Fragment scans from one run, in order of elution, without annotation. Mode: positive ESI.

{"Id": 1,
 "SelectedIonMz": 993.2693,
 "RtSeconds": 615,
 "mz": [341.0161, 355.0718, 356.0703, 357.0671, 371.1006, 372.1038, 373.0993, 374.0894, 429.0882, 431.0849, 445.1201, 447.1196, 603.5215, 993.2838],
 "rel_int": [10, 12, 17, 22, 20, 11, 24, 7, 9, 8, 11, 11, 7, 100]}

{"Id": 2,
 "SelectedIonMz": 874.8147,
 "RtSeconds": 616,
 "mz": [573.4868, 574.4905, 575.4982, 576.5045, 577.5078, 578.5211, 579.5245, 599.5026, 600.5056, 601.5087, 602.5214, 603.5244, 839.7372, 857.7477],
 "rel_int": [10, 35, 71, 100, 100, 21, 22, 26, 81, 90, 21, 26, 10, 82]}

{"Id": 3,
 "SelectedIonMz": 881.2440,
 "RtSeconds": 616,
 "mz": [574.4924, 575.4982, 576.5018, 576.8068, 577.5094, 577.8115, 578.5211, 578.8088, 579.5193, 599.4982, 600.5036, 601.5112, 603.5069, 857.7465],
 "rel_int": [32, 86, 94, 22, 100, 14, 20, 12, 21, 49, 83, 78, 18, 13]}

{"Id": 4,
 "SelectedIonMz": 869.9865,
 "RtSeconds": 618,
 "mz": [535.4675, 537.4859, 547.4656, 549.4747, 561.4808, 563.5023, 563.5194, 572.5735, 575.4993, 577.5190, 589.5174, 811.6189, 811.6660, 852.7058],
 "rel_int": [47, 89, 13, 15, 71, 15, 36, 46, 100, 15, 53, 11, 11, 11]}

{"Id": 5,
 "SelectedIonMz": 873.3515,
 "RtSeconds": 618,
 "mz": [261.2209, 263.2366, 573.4852, 574.4886, 575.5000, 576.5045, 577.5154, 578.5188, 599.5005, 600.5052, 601.5154, 602.5201, 855.7396, 856.7438],
 "rel_int": [3, 3, 33, 10, 100, 32, 30, 10, 75, 25, 16, 6, 22, 14]}

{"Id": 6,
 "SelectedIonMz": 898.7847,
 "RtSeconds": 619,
 "mz": [261.2212, 263.2367, 339.2893, 575.5010, 577.5155, 597.4855, 599.4984, 601.5134, 603.5291, 625.5159, 863.7454, 881.7531, 895.8949, 898.7782],
 "rel_int": [7, 8, 9, 30, 7, 12, 92, 100, 55, 33, 17, 90, 8, 82]}

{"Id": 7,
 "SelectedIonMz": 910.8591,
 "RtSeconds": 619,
 "mz": [563.5040, 577.5180, 589.5172, 591.5309, 601.5140, 611.4971, 612.6034, 613.5151, 623.5012, 625.5170, 630.6157, 637.5143, 892.8430, 893.7485],
 "rel_int": [13, 13, 94, 11, 11, 25, 17, 19, 21, 16, 10, 12, 100, 40]}

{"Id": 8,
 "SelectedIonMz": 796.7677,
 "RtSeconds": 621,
 "mz": [211.2054, 239.2369, 495.4402, 523.4705, 537.4855, 551.5027, 579.5345, 794.1841],
 "rel_int": [1, 2, 13, 100, 1, 65, 9, 1]}

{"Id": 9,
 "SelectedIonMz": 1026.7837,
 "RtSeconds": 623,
 "mz": [116.9686, 195.0364, 196.0395, 281.0509, 341.0199, 355.0705, 371.1008, 429.0869, 445.1186, 1026.7767],
 "rel_int": [4, 100, 11, 1, 1, 4, 4, 2, 2, 96]}

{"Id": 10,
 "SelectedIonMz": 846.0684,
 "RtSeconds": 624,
 "mz": [265.2804, 369.3545, 523.4675, 547.4593, 547.4874, 548.4742, 549.4857, 551.5110, 573.4897, 575.4986, 600.5106, 601.5190, 787.6198, 828.8162],
 "rel_int": [22, 75, 27, 44, 24, 55, 61, 66, 100, 66, 38, 47, 25, 92]}

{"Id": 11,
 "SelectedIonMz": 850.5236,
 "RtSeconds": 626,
 "mz": [549.4868, 550.4915, 551.4969, 552.5070, 553.5100, 575.5029, 576.5065, 577.5109, 578.5222, 579.5234, 603.5337, 604.5372, 605.5417, 833.7535],
 "rel_int": [18, 45, 54, 44, 35, 31, 100, 97, 24, 24, 3, 11, 11, 4]}

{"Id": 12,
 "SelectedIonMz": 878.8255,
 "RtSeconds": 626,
 "mz": [575.4979, 576.5053, 577.5108, 578.5134, 579.5203, 580.5270, 581.5309, 601.5144, 602.5230, 603.5257, 604.5276, 605.5312, 606.5379, 861.7735],
 "rel_int": [17, 23, 77, 100, 93, 69, 40, 18, 19, 71, 87, 59, 6, 21]}

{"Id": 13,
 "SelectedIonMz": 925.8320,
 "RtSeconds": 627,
 "mz": [287.2365, 577.5162, 578.5214, 603.5347, 604.5375, 623.5023, 624.5065, 625.5188, 626.5217, 627.5361, 628.5374, 651.5312, 652.5369, 908.7759],
 "rel_int": [9, 11, 19, 53, 100, 8, 17, 21, 45, 9, 20, 9, 19, 50]}

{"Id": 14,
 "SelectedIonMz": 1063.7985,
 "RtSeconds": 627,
 "mz": [281.0498, 341.0168, 355.0695, 356.0706, 371.1012, 372.1070, 429.0879, 430.0894, 445.1212, 446.1184, 503.1129, 504.1053, 905.7557, 1063.8054],
 "rel_int": [6, 9, 32, 5, 30, 7, 16, 6, 19, 6, 4, 4, 6, 100]}

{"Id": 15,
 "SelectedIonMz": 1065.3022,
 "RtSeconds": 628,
 "mz": [281.0523, 341.0187, 355.0695, 356.0711, 357.0707, 371.1007, 372.1038, 373.0960, 429.0901, 430.0897, 445.1181, 446.1218, 447.1190, 1065.3011],
 "rel_int": [7, 8, 22, 10, 6, 26, 10, 6, 12, 7, 13, 6, 5, 100]}

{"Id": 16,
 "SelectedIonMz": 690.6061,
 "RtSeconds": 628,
 "mz": [147.1164, 161.1311, 162.1335, 176.1495, 204.1792, 233.2260, 234.2296, 244.2133, 368.3421, 369.3505, 370.3555, 371.3571, 673.5872, 690.6101],
 "rel_int": [2, 2, 2, 2, 2, 2, 1, 2, 3, 41, 100, 59, 2, 42]}

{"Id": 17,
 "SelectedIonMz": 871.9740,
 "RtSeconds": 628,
 "mz": [250.2541, 313.2718, 537.4899, 551.5185, 572.5734, 573.5035, 574.4857, 574.5911, 575.4990, 575.5132, 599.5024, 600.6005, 813.7057, 854.7523],
 "rel_int": [15, 15, 35, 28, 100, 43, 27, 46, 13, 15, 22, 14, 40, 16]}

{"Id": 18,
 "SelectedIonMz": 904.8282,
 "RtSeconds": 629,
 "mz": [577.5138, 599.5032, 601.5139, 602.5175, 603.5281, 604.5297, 605.5350, 606.5425, 607.5467, 627.5349, 630.5436, 883.7748, 887.7880, 900.8016],
 "rel_int": [7, 11, 25, 30, 82, 100, 88, 47, 28, 6, 5, 7, 33, 5]}

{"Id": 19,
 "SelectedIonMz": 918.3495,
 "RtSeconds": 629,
 "mz": [611.9015, 612.8856, 613.8902, 614.8982, 615.8990, 915.3979, 918.3494],
 "rel_int": [3, 27, 100, 25, 2, 2, 77]}

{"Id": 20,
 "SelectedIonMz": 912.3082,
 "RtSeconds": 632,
 "mz": [591.5352, 606.8478, 607.8527, 608.8601, 609.8643, 610.8712, 611.8773, 612.8844, 613.5173, 613.8864, 894.8580, 895.7763, 905.7568, 912.3138],
 "rel_int": [3, 1, 20, 23, 20, 15, 10, 6, 1, 3, 4, 1, 2, 100]}

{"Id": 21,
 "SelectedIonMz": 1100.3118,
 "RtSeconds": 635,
 "mz": [266.9997, 281.0480, 297.0849, 341.0083, 341.0190, 355.0715, 371.1020, 429.0839, 429.1011, 445.1187, 503.1029, 519.1388, 905.7413, 1100.3103],
 "rel_int": [5, 7, 7, 4, 9, 31, 36, 12, 3, 20, 5, 10, 15, 100]}

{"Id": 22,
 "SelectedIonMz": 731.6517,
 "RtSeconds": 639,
 "mz": [59.0644, 147.1184, 161.1323, 184.0749, 203.1814, 205.2042, 229.1999, 247.2425, 259.2443, 273.2568, 285.2678, 287.2677, 369.3542, 731.6414],
 "rel_int": [29, 2, 1, 10, 2, 2, 2, 2, 2, 3, 2, 2, 42, 100]}

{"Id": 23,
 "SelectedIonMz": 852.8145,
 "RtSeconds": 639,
 "mz": [239.2388, 549.4884, 550.4894, 551.5023, 552.5068, 553.5109, 577.5197, 578.5226, 579.5262, 580.5390, 581.5419, 606.5570, 607.5582, 835.7624],
 "rel_int": [1, 1, 4, 20, 53, 53, 23, 86, 100, 2, 2, 2, 3, 2]}

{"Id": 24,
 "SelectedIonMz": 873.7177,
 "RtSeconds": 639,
 "mz": [261.2224, 574.5048, 574.5893, 575.5018, 576.5040, 577.5192, 578.5197, 599.4981, 600.5086, 601.5110, 602.5268, 855.7487, 856.7477, 856.8596],
 "rel_int": [14, 22, 43, 74, 100, 15, 13, 54, 93, 13, 12, 54, 34, 50]}

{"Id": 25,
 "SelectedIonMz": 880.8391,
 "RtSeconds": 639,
 "mz": [576.5070, 577.5153, 578.5215, 579.5246, 580.5306, 581.5323, 582.5447, 583.5532, 603.5334, 604.5403, 605.5377, 606.5438, 607.5474, 863.7868],
 "rel_int": [3, 11, 40, 74, 100, 66, 6, 4, 2, 15, 44, 62, 45, 6]}

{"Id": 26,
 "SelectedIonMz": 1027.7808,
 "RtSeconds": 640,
 "mz": [116.9695, 195.0366, 265.2541, 339.2898, 575.4969, 577.5246, 601.5159, 603.5292, 605.1401, 605.5452, 629.5463, 885.7897, 967.7549, 1027.7845],
 "rel_int": [3, 100, 6, 3, 5, 10, 25, 37, 5, 24, 15, 5, 3, 96]}

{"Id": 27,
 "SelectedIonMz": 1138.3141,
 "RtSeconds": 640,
 "mz": [281.0531, 341.0217, 355.0724, 356.0736, 359.0290, 371.1009, 372.1002, 429.0942, 430.0909, 445.1174, 446.1257, 503.0982, 876.8159, 1138.3196],
 "rel_int": [6, 7, 21, 8, 2, 21, 6, 12, 4, 14, 4, 2, 2, 100]}

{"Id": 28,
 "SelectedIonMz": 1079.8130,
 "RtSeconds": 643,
 "mz": [116.9668, 134.9788, 184.0743, 195.0360, 369.3531, 370.3668, 795.6495, 797.6714, 983.7640, 1019.9628, 1076.3425, 1079.8162],
 "rel_int": [3, 1, 7, 80, 1, 1, 3, 2, 1, 1, 1, 100]}

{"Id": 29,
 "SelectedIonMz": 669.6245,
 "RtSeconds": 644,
 "mz": [135.1162, 147.1174, 148.1206, 161.1332, 162.1358, 244.2137, 245.2179, 259.2371, 288.2764, 369.3516, 370.3551, 371.3589, 372.3617, 669.6265],
 "rel_int": [2, 2, 2, 2, 2, 2, 1, 1, 1, 22, 82, 100, 44, 56]}

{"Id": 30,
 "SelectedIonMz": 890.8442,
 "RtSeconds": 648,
 "mz": [265.2513, 575.4997, 577.5162, 589.5161, 591.5328, 593.5482, 603.5330, 605.5461, 617.5484, 873.7865, 887.9688],
 "rel_int": [1, 2, 16, 14, 100, 8, 53, 7, 19, 3, 1]}

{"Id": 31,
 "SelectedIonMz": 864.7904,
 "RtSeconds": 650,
 "mz": [551.5012, 563.5027, 565.5161, 577.5159, 579.5295, 591.5297, 593.5504, 605.5468, 607.5706, 847.7828, 864.7991],
 "rel_int": [6, 7, 30, 24, 7, 36, 1, 4, 1, 1, 100]}

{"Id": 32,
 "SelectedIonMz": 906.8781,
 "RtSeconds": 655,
 "mz": [577.5164, 578.5195, 579.5263, 603.5319, 604.5368, 605.5419, 606.5520, 607.5571, 608.5681, 609.5699, 632.5677, 633.5758, 889.8073, 903.9251],
 "rel_int": [22, 5, 7, 14, 52, 77, 78, 100, 6, 7, 5, 24, 5, 2]}

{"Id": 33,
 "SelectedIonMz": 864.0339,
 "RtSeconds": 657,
 "mz": [111.1149, 369.3519, 423.1181, 563.5338, 564.5411, 577.5243, 578.5145, 580.5426, 589.5518, 590.5551, 603.5231, 604.5467, 846.7982, 846.8715],
 "rel_int": [2, 4, 2, 53, 94, 15, 20, 2, 48, 100, 2, 6, 33, 1]}

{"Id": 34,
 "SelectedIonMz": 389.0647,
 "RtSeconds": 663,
 "mz": [116.9681, 134.9789, 152.9890, 195.0362, 329.0092, 371.0543, 389.0653],
 "rel_int": [25, 4, 2, 100, 2, 21, 7]}

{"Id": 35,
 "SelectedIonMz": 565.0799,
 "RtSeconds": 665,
 "mz": [116.9676, 159.0152, 195.0363, 268.9481, 295.0006, 310.9944, 329.0070, 353.0381, 370.9266, 371.0536, 565.0818],
 "rel_int": [2, 1, 22, 3, 1, 4, 14, 2, 1, 100, 8]}

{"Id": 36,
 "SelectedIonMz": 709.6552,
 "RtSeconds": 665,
 "mz": [59.0631, 195.0521, 674.4470, 691.7185, 709.6576],
 "rel_int": [43, 5, 9, 12, 100]}

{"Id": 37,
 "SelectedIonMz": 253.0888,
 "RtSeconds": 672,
 "mz": [59.0631, 88.9365, 114.9518, 116.9683, 134.9782, 152.9893, 193.0015, 195.0361, 253.0899],
 "rel_int": [39, 2, 2, 61, 5, 3, 1, 100, 11]}

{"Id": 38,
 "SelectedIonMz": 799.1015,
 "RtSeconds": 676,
 "mz": [217.0171, 235.0343, 393.0344, 409.7482, 411.0460, 587.0551, 605.0743, 799.1002],
 "rel_int": [48, 1, 5, 1, 100, 5, 27, 18]}

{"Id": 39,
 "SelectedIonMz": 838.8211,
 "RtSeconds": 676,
 "mz": [184.0742, 537.5223, 551.5032, 565.5522, 579.5324, 593.5635, 626.9857, 761.4908, 778.5677, 779.5931, 780.5380, 780.5775, 821.7734, 821.7989],
 "rel_int": [4, 28, 16, 100, 12, 3, 11, 4, 4, 5, 3, 6, 7, 10]}

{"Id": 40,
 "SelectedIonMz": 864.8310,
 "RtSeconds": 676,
 "mz": [537.5170, 549.4929, 563.5367, 565.5561, 577.5019, 577.5261, 579.5262, 591.5659, 593.5871, 605.5469, 619.6000, 847.8104, 847.8685, 864.8299],
 "rel_int": [3, 2, 23, 63, 6, 11, 5, 100, 5, 4, 5, 17, 2, 57]}

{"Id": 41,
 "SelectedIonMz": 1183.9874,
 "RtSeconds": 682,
 "mz": [289.2865, 429.3726, 430.3754, 445.3668, 488.4299, 503.4186, 504.4260, 604.5455, 884.7653, 1125.9189, 1125.9637, 1183.9819],
 "rel_int": [1, 69, 2, 23, 1, 2, 1, 1, 1, 1, 1, 100]}

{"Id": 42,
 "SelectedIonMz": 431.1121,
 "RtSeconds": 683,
 "mz": [116.9677, 134.9780, 152.9879, 195.0358, 237.0828, 431.1087],
 "rel_int": [13, 3, 1, 61, 100, 9]}

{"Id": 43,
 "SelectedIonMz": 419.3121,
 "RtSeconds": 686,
 "mz": [71.0879, 85.1068, 127.1521, 149.0244, 195.0360, 237.0812, 275.1664, 293.1761, 314.9785, 334.1539, 359.0372, 363.1798, 384.3283, 402.3468],
 "rel_int": [20, 11, 19, 100, 33, 11, 26, 12, 30, 15, 21, 31, 11, 33]}

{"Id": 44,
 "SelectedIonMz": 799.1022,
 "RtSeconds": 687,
 "mz": [217.0178, 393.0354, 411.0456, 587.0604, 605.0730, 799.1033],
 "rel_int": [52, 3, 100, 5, 32, 18]}

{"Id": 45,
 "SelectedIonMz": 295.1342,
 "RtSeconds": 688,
 "mz": [59.0632, 114.9530, 116.9680, 134.9783, 152.9879, 195.0355, 196.0378, 237.0826, 295.1322],
 "rel_int": [2, 1, 42, 5, 2, 75, 1, 100, 2]}

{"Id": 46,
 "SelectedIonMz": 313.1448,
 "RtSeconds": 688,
 "mz": [62.9865, 65.0403, 91.0558, 105.0272, 119.0914, 148.0865, 149.0236, 161.0978, 205.0841, 222.1240, 227.0913, 239.0647, 269.0281, 296.1892],
 "rel_int": [5, 3, 75, 3, 3, 2, 100, 4, 27, 4, 3, 4, 4, 7]}

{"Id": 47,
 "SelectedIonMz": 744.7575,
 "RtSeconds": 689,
 "mz": [83.0885, 181.1948, 184.0753, 279.2303, 447.4859, 464.5142, 503.4728, 603.5123, 603.5375, 615.6196, 684.4153, 727.5531, 727.7298, 744.7533],
 "rel_int": [4, 3, 12, 9, 35, 11, 9, 4, 7, 5, 4, 7, 74, 100]}

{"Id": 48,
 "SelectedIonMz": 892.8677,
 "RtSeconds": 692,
 "mz": [549.4896, 577.5170, 591.5673, 593.5855, 605.5490, 619.5998, 621.5993, 621.6174, 647.6368, 827.6745, 845.6727, 857.7061, 875.8345, 892.8595],
 "rel_int": [6, 5, 17, 62, 7, 74, 5, 5, 14, 5, 9, 9, 16, 100]}

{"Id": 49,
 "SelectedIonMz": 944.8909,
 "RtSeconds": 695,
 "mz": [369.3508, 575.5035, 577.5237, 601.5170, 603.5291, 623.5715, 643.5945, 645.6162, 647.6300, 671.5719, 671.6331, 673.6429, 927.8688, 944.8922],
 "rel_int": [4, 4, 1, 9, 3, 2, 1, 52, 46, 2, 24, 7, 14, 100]}

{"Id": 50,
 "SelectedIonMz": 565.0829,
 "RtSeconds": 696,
 "mz": [116.9686, 195.0354, 268.9488, 310.9960, 329.0075, 353.0454, 371.0540, 565.0803],
 "rel_int": [2, 21, 3, 5, 12, 3, 100, 10]}

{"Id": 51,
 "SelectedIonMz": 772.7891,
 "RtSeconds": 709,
 "mz": [97.1015, 111.1161, 125.1336, 184.0729, 279.2324, 298.2724, 361.3856, 475.5215, 492.5510, 517.5005, 571.6095, 643.6406, 755.7584, 772.7864],
 "rel_int": [2, 1, 2, 11, 4, 3, 2, 41, 7, 2, 3, 3, 77, 100]}

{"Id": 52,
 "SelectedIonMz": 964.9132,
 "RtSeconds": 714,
 "mz": [551.5011, 565.5144, 579.5329, 607.5641, 635.5959, 663.6263, 677.6406, 691.6576, 705.6731, 719.6851, 882.7558, 964.9235],
 "rel_int": [9, 1, 16, 5, 2, 21, 2, 35, 2, 2, 1, 100]}

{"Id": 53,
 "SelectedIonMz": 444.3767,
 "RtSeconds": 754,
 "mz": [59.0626, 133.0852, 217.0186, 233.1882, 250.1814, 250.1929, 277.2061, 315.1781, 347.3129, 384.0002, 427.2949, 427.3125, 427.3802, 444.3790],
 "rel_int": [40, 10, 8, 9, 9, 10, 7, 32, 18, 10, 37, 17, 35, 100]}

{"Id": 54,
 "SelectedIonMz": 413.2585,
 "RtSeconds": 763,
 "mz": [146.8744, 148.8887, 195.0339, 217.0191, 218.0208, 219.0232, 232.9826, 250.9944, 293.0048, 301.1397, 311.0151, 353.0312, 353.0557, 371.0423],
 "rel_int": [5, 10, 6, 14, 9, 10, 80, 29, 100, 8, 37, 16, 8, 4]}

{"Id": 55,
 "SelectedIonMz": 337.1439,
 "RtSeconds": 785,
 "mz": [59.0628, 116.9687, 143.1179, 173.0912, 195.0385, 201.0459, 232.9717, 237.0869, 254.9721, 254.9876, 277.0285, 279.0929, 295.0352, 337.1432],
 "rel_int": [35, 4, 16, 2, 10, 19, 3, 5, 6, 3, 10, 100, 4, 49]}

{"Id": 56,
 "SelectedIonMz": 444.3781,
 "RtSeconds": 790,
 "mz": [59.0629, 129.0552, 133.0874, 185.1184, 217.0180, 250.1772, 315.1785, 347.3150, 362.1942, 384.2085, 409.3253, 427.3075, 427.3730, 444.3792],
 "rel_int": [41, 4, 4, 8, 6, 31, 25, 8, 5, 11, 4, 54, 22, 100]}

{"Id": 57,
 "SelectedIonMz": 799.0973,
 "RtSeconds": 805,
 "mz": [217.0180, 393.0368, 411.0465, 587.0611, 605.0749, 781.0981, 799.1028],
 "rel_int": [49, 3, 100, 5, 31, 1, 17]}

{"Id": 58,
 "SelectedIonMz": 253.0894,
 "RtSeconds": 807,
 "mz": [59.0634, 88.9375, 114.9531, 116.9685, 134.9788, 152.9894, 195.0363, 253.0896],
 "rel_int": [43, 2, 2, 66, 5, 2, 100, 12]}

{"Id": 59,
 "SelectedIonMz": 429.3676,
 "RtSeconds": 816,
 "mz": [59.0636, 116.9689, 165.0914, 195.0361, 217.0211, 235.0661, 237.0876, 268.2624, 310.9975, 329.0052, 371.0539, 371.1604, 383.3331, 429.3722],
 "rel_int": [9, 8, 34, 35, 6, 11, 6, 7, 5, 9, 71, 10, 59, 100]}

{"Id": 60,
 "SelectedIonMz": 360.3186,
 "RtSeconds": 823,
 "mz": [85.0294, 105.0344, 127.0390, 145.0493, 163.0749, 217.0184, 318.9690, 324.2178, 325.1140, 342.2256, 343.1025, 343.1544, 343.2799, 360.3229],
 "rel_int": [3, 20, 7, 9, 100, 5, 3, 7, 8, 4, 6, 16, 3, 85]}

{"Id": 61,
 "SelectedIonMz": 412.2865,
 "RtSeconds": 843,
 "mz": [87.0460, 100.1124, 195.0354, 203.1292, 217.0182, 218.0211, 232.9821, 250.9917, 293.0044, 310.9752, 311.0137, 352.0415, 371.1646, 395.2632],
 "rel_int": [4, 4, 3, 3, 100, 99, 13, 5, 13, 4, 4, 10, 9, 22]}

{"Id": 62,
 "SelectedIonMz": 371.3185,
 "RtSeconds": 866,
 "mz": [59.0631, 116.9683, 129.0535, 134.9777, 184.8548, 195.0357, 268.2621, 268.9506, 293.0051, 310.9960, 329.0075, 353.0441, 354.3724, 371.3213],
 "rel_int": [28, 47, 4, 5, 4, 100, 8, 11, 3, 16, 27, 6, 10, 20]}

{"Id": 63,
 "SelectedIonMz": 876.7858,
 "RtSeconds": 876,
 "mz": [184.0754, 575.4985, 576.5045, 577.5164, 578.5164, 579.5182, 579.5493, 602.5212, 603.5312, 605.5386, 859.7914, 876.7943],
 "rel_int": [1, 3, 2, 50, 2, 2, 1, 2, 28, 2, 1, 100]}

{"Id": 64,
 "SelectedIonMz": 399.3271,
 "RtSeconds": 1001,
 "mz": [59.0637, 173.0961, 175.1083, 199.0722, 217.0186, 256.9628, 296.2904, 299.1619, 338.9574, 339.1809, 339.2293, 381.3125, 382.3681, 399.3242],
 "rel_int": [5, 7, 2, 4, 14, 5, 3, 9, 19, 3, 2, 25, 8, 100]}

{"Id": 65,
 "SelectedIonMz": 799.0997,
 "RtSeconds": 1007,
 "mz": [217.0173, 393.0344, 411.0454, 587.0590, 605.0736, 799.1039],
 "rel_int": [55, 2, 100, 5, 34, 17]}

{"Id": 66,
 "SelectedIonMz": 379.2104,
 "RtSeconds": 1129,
 "mz": [149.0230, 196.9440, 214.9535, 232.9641, 251.1975, 256.9678, 258.9366, 258.9632, 275.0089, 276.9540, 326.2328, 344.2350, 362.2530, 379.2151],
 "rel_int": [29, 8, 100, 22, 13, 33, 9, 13, 7, 12, 40, 17, 37, 7]}

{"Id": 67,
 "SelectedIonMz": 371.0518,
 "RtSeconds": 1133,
 "mz": [59.0632, 116.9660, 116.9704, 195.0360, 232.9807, 268.2704, 293.0028, 311.0056, 329.0061, 371.0559],
 "rel_int": [33, 12, 7, 78, 5, 2, 10, 13, 11, 100]}

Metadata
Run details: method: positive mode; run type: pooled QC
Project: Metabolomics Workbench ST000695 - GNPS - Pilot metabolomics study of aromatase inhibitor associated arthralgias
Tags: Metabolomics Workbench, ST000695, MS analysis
